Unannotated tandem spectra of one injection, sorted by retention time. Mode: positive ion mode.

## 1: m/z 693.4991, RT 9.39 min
691.4364 ... 10; 563.3673 ... 7; 554.8801 ... 8; 554.3695 ... 11; 534.3570 ... 8; 533.3356 ... 14; 496.3266 ... 7; 467.3151 ... 8; 417.2528 ... 13; 261.1738 ... 19; 233.1771 ... 16; 203.1315 ... 14; 175.1366 ... 13; 157.1268 ... 10; 145.0930 ... 11; 117.0954 ... 28; 115.0810 ... 9; 87.0499 ... 100

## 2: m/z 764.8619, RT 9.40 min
764.8648 ... 100; 737.5023 ... 16; 679.4548 ... 13; 621.4194 ... 13; 563.3790 ... 12; 554.3762 ... 12; 525.3531 ... 22; 505.3354 ... 11; 496.8376 ... 11; 496.3328 ... 20; 467.3124 ... 18; 447.2948 ... 18; 438.2875 ... 22; 409.2711 ... 16; 389.2558 ... 12; 380.2491 ... 13; 175.1378 ... 13; 117.0959 ... 15

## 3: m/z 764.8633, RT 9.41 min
764.8622 ... 100; 737.5063 ... 17; 621.4156 ... 14; 563.3770 ... 15; 554.8757 ... 11; 554.3724 ... 17; 525.8506 ... 12; 525.3547 ... 17; 505.3360 ... 18; 496.8315 ... 12; 496.3325 ... 25; 467.8098 ... 13; 467.3116 ... 30; 447.2921 ... 17; 438.2881 ... 24; 409.2710 ... 18; 380.2475 ... 13; 117.0958 ... 15

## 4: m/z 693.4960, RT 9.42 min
691.9811 ... 11; 691.4647 ... 21; 675.4460 ... 13; 533.3295 ... 10; 527.3466 ... 10; 475.2944 ... 11; 341.1961 ... 12; 261.1773 ... 14; 258.1707 ... 11; 255.1590 ... 11; 233.1804 ... 31; 203.1313 ... 28; 200.1254 ... 18; 175.1352 ... 21; 117.0959 ... 30; 115.0802 ... 15; 108.0914 ... 11; 87.0497 ... 100

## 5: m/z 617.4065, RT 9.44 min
617.4088 ... 100; 615.5728 ... 9; 615.4167 ... 6; 594.8995 ... 7; 594.4120 ... 12; 157.1291 ... 5; 117.0973 ... 6; 108.0939 ... 8; 87.0454 ... 6

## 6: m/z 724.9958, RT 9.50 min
722.4991 ... 11; 722.2463 ... 13; 721.7222 ... 25; 721.4861 ... 34; 707.4666 ... 11; 707.2242 ... 11; 704.4796 ... 18; 417.2551 ... 13; 261.1730 ... 15; 233.1802 ... 13; 203.1328 ... 28; 175.1383 ... 21; 157.1264 ... 12; 145.0897 ... 14; 117.0958 ... 36; 115.0807 ... 13; 88.0519 ... 14; 87.0494 ... 100

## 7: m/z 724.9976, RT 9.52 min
722.2415 ... 7; 721.9962 ... 24; 721.7374 ... 15; 721.4886 ... 14; 721.2404 ... 7; 707.4514 ... 7; 705.4682 ... 8; 319.2153 ... 7; 261.1716 ... 15; 233.1784 ... 7; 203.1330 ... 26; 200.1243 ... 9; 175.1372 ... 13; 157.1259 ... 9; 137.1109 ... 6; 117.0960 ... 14; 115.0808 ... 13; 87.0495 ... 100

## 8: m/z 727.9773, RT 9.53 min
727.9769 ... 100; 725.0039 ... 2; 707.4585 ... 2; 705.4614 ... 2; 704.9711 ... 4; 704.4766 ... 5; 505.3281 ... 3; 475.2950 ... 4; 417.2461 ... 3; 399.2386 ... 2; 359.2171 ... 2; 261.1762 ... 4; 203.1319 ... 9; 200.1221 ... 3; 157.1284 ... 2; 145.0895 ... 4; 117.0954 ... 4; 87.0494 ... 21

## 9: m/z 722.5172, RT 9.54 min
720.9933 ... 7; 719.4853 ... 9; 592.3690 ... 8; 533.3295 ... 7; 475.2922 ... 13; 438.2861 ... 8; 417.2495 ... 9; 410.2614 ... 6; 371.2461 ... 7; 319.2148 ... 9; 233.1752 ... 8; 203.1322 ... 33; 145.0902 ... 14; 117.0957 ... 16; 115.0811 ... 8; 108.0913 ... 6; 99.0882 ... 7; 87.0496 ... 100

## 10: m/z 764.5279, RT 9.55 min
764.5295 ... 100; 737.5012 ... 12; 679.4605 ... 13; 621.4158 ... 12; 563.3786 ... 11; 525.3551 ... 14; 505.3353 ... 14; 496.8312 ... 10; 496.3317 ... 18; 467.8142 ... 10; 467.3099 ... 18; 447.2920 ... 14; 438.2914 ... 18; 409.2695 ... 14; 389.2534 ... 11; 186.1283 ... 10; 175.1378 ... 12; 117.0960 ... 14

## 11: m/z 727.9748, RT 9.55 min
727.9747 ... 100; 724.9974 ... 4; 705.4752 ... 3; 704.4735 ... 6; 685.4616 ... 3; 475.2836 ... 4; 417.2483 ... 4; 261.1733 ... 4; 233.1817 ... 3; 203.1325 ... 4; 200.1239 ... 3; 175.1364 ... 8; 157.1275 ... 3; 145.0921 ... 4; 117.0956 ... 4; 99.0857 ... 3; 87.0492 ... 30; 81.0385 ... 2

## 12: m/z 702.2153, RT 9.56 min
699.9693 ... 17; 699.4617 ... 32; 698.9541 ... 45; 698.4526 ... 21; 429.0921 ... 13; 371.1049 ... 25; 361.0265 ... 12; 360.0298 ... 14; 359.0324 ... 32; 357.0740 ... 21; 356.0726 ... 48; 355.0738 ... 100; 300.0677 ... 22; 299.0631 ... 38; 285.0154 ... 23; 225.0466 ... 21; 223.0677 ... 58; 167.0601 ... 12

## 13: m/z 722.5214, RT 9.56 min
720.9911 ... 15; 719.4962 ... 8; 707.4583 ... 8; 704.9792 ... 9; 704.4669 ... 10; 610.7368 ... 7; 533.3293 ... 6; 475.2917 ... 12; 410.2545 ... 6; 233.1759 ... 9; 203.1324 ... 21; 200.1285 ... 7; 175.1341 ... 20; 157.1267 ... 7; 145.0920 ... 13; 117.0953 ... 15; 87.0496 ... 100; 81.0374 ... 7

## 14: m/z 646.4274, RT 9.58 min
646.4279 ... 100; 623.9368 ... 7; 623.4243 ... 8; 525.8611 ... 4; 157.1275 ... 11; 133.0914 ... 4; 117.0977 ... 7; 108.0908 ... 4; 99.0827 ... 4

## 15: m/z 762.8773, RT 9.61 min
737.5012 ... 73; 679.4615 ... 69; 621.4213 ... 79; 563.3796 ... 64; 554.3723 ... 51; 525.3526 ... 61; 505.3361 ... 70; 496.3340 ... 74; 467.3158 ... 88; 447.2961 ... 86; 438.7926 ... 50; 438.2910 ... 94; 409.2679 ... 61; 389.2545 ... 51; 380.2482 ... 54; 233.1766 ... 48; 175.1370 ... 73; 117.0962 ... 100

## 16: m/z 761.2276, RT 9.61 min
737.5057 ... 75; 679.4624 ... 64; 621.4218 ... 56; 583.3927 ... 54; 563.3773 ... 57; 554.3743 ... 58; 525.3528 ... 69; 505.3383 ... 63; 496.3314 ... 78; 467.8156 ... 60; 467.3117 ... 87; 447.2963 ... 78; 438.2906 ... 100; 409.2685 ... 75; 389.2541 ... 78; 380.2483 ... 56; 175.1373 ... 50; 117.0957 ... 70

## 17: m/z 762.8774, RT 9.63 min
737.5028 ... 77; 679.4598 ... 63; 621.4228 ... 46; 563.3788 ... 54; 554.3702 ... 51; 525.3542 ... 48; 505.3381 ... 60; 496.3344 ... 65; 467.3127 ... 59; 447.2931 ... 100; 438.2914 ... 77; 409.2693 ... 69; 389.2544 ... 47; 380.2481 ... 49; 233.1784 ... 46; 186.1275 ... 51; 175.1373 ... 70; 117.0966 ... 80

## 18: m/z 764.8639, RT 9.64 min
764.8651 ... 100; 737.5044 ... 18; 679.4585 ... 13; 621.4197 ... 14; 563.3764 ... 13; 554.3753 ... 12; 525.8574 ... 11; 525.3532 ... 17; 505.3361 ... 15; 496.8351 ... 12; 496.3341 ... 24; 467.3104 ... 30; 447.2963 ... 15; 438.2899 ... 28; 409.2701 ... 20; 389.2536 ... 16; 380.2490 ... 15; 117.0965 ... 25

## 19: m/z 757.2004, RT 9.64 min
737.5064 ... 47; 679.4605 ... 48; 621.4246 ... 43; 563.3787 ... 62; 525.3527 ... 32; 505.3369 ... 45; 496.3317 ... 41; 467.3122 ... 53; 447.2933 ... 60; 438.2910 ... 30; 409.2704 ... 38; 389.2533 ... 39; 233.1790 ... 48; 186.1284 ... 39; 175.1370 ... 53; 157.1261 ... 35; 117.0963 ... 100; 87.0498 ... 61

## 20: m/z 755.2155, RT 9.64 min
737.5066 ... 26; 621.4180 ... 34; 563.3762 ... 27; 505.3361 ... 33; 496.3340 ... 30; 467.3146 ... 26; 447.2956 ... 47; 438.2944 ... 24; 409.2733 ... 28; 389.2500 ... 27; 233.1770 ... 44; 203.1336 ... 23; 175.1374 ... 59; 157.1272 ... 48; 117.0960 ... 68; 115.0811 ... 24; 108.0911 ... 29; 87.0501 ... 100

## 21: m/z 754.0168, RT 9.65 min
679.4559 ... 21; 621.4175 ... 29; 505.3380 ... 27; 496.3342 ... 26; 467.8093 ... 26; 467.3152 ... 29; 447.2948 ... 37; 438.2953 ... 20; 409.2671 ... 22; 389.2540 ... 27; 233.1787 ... 34; 186.1276 ... 29; 175.1373 ... 58; 157.1267 ... 28; 117.0961 ... 63; 115.0803 ... 21; 99.0864 ... 25; 87.0497 ... 100

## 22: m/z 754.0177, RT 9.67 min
737.5026 ... 19; 679.4607 ... 20; 505.3441 ... 22; 496.3299 ... 17; 447.2985 ... 32; 438.2904 ... 27; 409.2718 ... 25; 389.2530 ... 22; 233.1807 ... 29; 203.1307 ... 32; 200.1252 ... 18; 186.1266 ... 21; 175.1369 ... 36; 157.1277 ... 27; 157.1082 ... 19; 117.0960 ... 59; 108.0928 ... 18; 87.0499 ... 100

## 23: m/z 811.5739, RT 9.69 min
795.5450 ... 28; 767.5129 ... 23; 737.4928 ... 26; 679.4593 ... 30; 621.4197 ... 22; 511.3419 ... 33; 482.3130 ... 27; 467.3107 ... 22; 424.2715 ... 21; 244.1692 ... 29; 233.1786 ... 42; 175.1378 ... 76; 157.1287 ... 32; 117.0961 ... 100; 115.0800 ... 21; 108.0904 ... 21; 99.0864 ... 29; 87.0494 ... 27

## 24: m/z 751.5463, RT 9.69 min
737.5106 ... 16; 679.4597 ... 27; 621.4211 ... 21; 505.3358 ... 20; 447.2920 ... 24; 371.2397 ... 16; 233.1793 ... 31; 203.1322 ... 47; 186.1273 ... 19; 175.1365 ... 45; 157.1280 ... 25; 157.1075 ... 16; 145.0926 ... 19; 117.0953 ... 39; 115.0803 ... 24; 108.0920 ... 32; 99.0842 ... 19; 87.0497 ... 100

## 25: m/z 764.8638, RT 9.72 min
764.8641 ... 100; 737.5057 ... 17; 679.4628 ... 14; 563.3787 ... 13; 554.3749 ... 14; 525.3498 ... 19; 505.3362 ... 12; 496.3314 ... 21; 467.8148 ... 15; 467.3105 ... 21; 447.2935 ... 16; 438.2912 ... 20; 409.2713 ... 19; 389.2523 ... 14; 380.2481 ... 13; 186.1292 ... 12; 175.1378 ... 12; 117.0955 ... 14

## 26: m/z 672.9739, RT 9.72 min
670.4351 ... 67; 669.9360 ... 97; 669.4373 ... 100; 652.9503 ... 28; 621.4177 ... 41; 554.3774 ... 37; 525.8635 ... 26; 505.3372 ... 49; 467.3066 ... 32; 438.7955 ... 35; 233.1802 ... 32; 175.1361 ... 46; 158.1309 ... 30; 157.1263 ... 61; 117.0954 ... 32; 115.0790 ... 42; 99.0853 ... 26; 87.0490 ... 41

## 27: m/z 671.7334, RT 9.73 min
669.9348 ... 72; 669.4355 ... 100; 652.9554 ... 21; 605.4116 ... 24; 554.3766 ... 23; 525.3503 ... 19; 505.3368 ... 19; 438.2942 ... 24; 409.2718 ... 22; 389.2510 ... 25; 233.1793 ... 20; 186.1271 ... 19; 175.1373 ... 30; 157.1263 ... 35; 117.0960 ... 38; 115.0798 ... 21; 99.0861 ... 17; 87.0514 ... 19

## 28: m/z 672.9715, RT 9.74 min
670.9407 ... 28; 670.4455 ... 46; 669.9341 ... 100; 669.4362 ... 63; 651.4274 ... 29; 583.3868 ... 41; 525.3514 ... 39; 505.3352 ... 30; 496.3251 ... 30; 438.2904 ... 29; 233.1789 ... 28; 215.1652 ... 25; 175.1362 ... 53; 157.1278 ... 72; 117.0950 ... 71; 115.0818 ... 27; 99.0857 ... 25; 87.0482 ... 42

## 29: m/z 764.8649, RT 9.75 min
764.8649 ... 100; 737.5031 ... 17; 679.4623 ... 16; 621.4164 ... 16; 563.3768 ... 13; 554.3745 ... 16; 525.3511 ... 16; 505.3356 ... 14; 496.3327 ... 20; 467.8145 ... 14; 467.3099 ... 25; 447.2930 ... 15; 438.7920 ... 12; 438.2909 ... 25; 409.2703 ... 15; 389.2520 ... 13; 380.2498 ... 13; 117.0954 ... 15

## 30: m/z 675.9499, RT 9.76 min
675.9528 ... 100; 674.2094 ... 93; 673.9579 ... 88; 673.7128 ... 44; 673.4576 ... 23; 599.3963 ... 9; 583.3910 ... 11; 563.3782 ... 10; 554.8754 ... 10; 554.3720 ... 12; 525.8642 ... 8; 518.3503 ... 10; 496.3317 ... 13; 467.3133 ... 12; 389.2526 ... 9; 380.2493 ... 9; 175.1386 ... 9; 157.1285 ... 23

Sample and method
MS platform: impact
Sample: method: LC-MS C18 positive ESI, maXis Impact; run type: blank
Keywords: Chagas, fecal, Trypanosoma cruzi
Repository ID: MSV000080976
